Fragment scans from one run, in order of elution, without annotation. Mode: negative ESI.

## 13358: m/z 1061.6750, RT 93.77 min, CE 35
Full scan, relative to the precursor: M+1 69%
318.992(150)
523.286(321)
697.503(371)
731.536(166)
831.103(272)
844.380(229)
854.715(560)
941.300(399)
968.812(430)
1005.858(136)
1017.927(1000)

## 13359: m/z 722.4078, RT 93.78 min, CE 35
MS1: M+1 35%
226.944(215)
362.964(240)
375.424(420)
405.335(358)
428.435(160)
445.449(273)
465.049(1000)
466.055(152)
466.788(328)
475.826(246)
483.329(832)
563.389(196)
593.325(189)
604.327(363)
638.142(130)
647.269(260)
676.233(226)
677.412(579)
678.432(503)
703.724(853)
704.433(469)
705.416(323)

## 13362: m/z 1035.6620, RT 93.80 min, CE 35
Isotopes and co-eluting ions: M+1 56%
451.198(1000)
703.777(452)
815.486(502)
874.726(881)
897.306(803)

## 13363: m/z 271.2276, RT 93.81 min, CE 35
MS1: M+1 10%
165.176(32)
197.240(21)
199.105(31)
209.064(41)
211.178(24)
225.129(658)
227.181(120)
235.041(102)
243.754(34)
251.285(30)
253.233(1000)
255.173(20)
255.978(25)

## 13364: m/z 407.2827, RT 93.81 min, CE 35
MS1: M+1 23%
343.404(90)
389.420(1000)

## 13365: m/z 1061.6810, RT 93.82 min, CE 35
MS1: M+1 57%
728.889(914)
730.625(127)
760.285(112)
802.191(264)
845.736(169)
986.696(573)
1025.739(112)
1030.951(440)
1036.684(1000)
1043.970(156)

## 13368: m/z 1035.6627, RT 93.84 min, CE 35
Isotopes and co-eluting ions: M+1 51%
409.772(467)
490.380(377)
705.485(453)
719.467(456)
967.532(1000)
989.641(814)
991.580(818)
996.529(465)
999.307(590)

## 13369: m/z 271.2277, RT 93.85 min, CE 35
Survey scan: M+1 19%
129.132(24)
209.022(38)
211.186(39)
225.224(806)
227.057(261)
235.166(140)
240.781(21)
251.214(117)
253.224(1000)
255.065(23)

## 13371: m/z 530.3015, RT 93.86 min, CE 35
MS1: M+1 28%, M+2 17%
299.023(30)
351.265(29)
381.262(43)
390.206(24)
420.777(20)
480.403(1000)
481.027(30)
494.365(66)
495.159(50)
512.212(294)
513.097(110)

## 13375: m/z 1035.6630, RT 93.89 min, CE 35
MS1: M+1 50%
647.132(422)
704.809(1000)
803.540(220)
927.147(455)
947.680(205)
966.900(476)
1015.099(383)
1017.587(578)

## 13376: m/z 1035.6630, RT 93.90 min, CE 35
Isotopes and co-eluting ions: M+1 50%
356.878(71)
592.027(50)
692.350(75)
794.349(161)
838.691(184)
878.174(124)
919.637(68)
944.352(1000)
984.567(44)
1002.045(120)

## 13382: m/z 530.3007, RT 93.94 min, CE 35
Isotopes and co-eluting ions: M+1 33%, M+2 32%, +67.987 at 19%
183.954(20)
285.940(41)
327.026(48)
406.370(23)
480.501(1000)
486.391(44)
494.401(85)
511.924(152)
513.035(44)

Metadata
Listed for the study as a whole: Petroselinum crispum, blank sample
MS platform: LTQ-FT (Thermo Fisher Scientific)
Sample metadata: treatment: cultivation shelf grown, 34S labeled; tissue: root; organism: Petroselinum crispum
Title: LC-MS analysis of parsley
Accession: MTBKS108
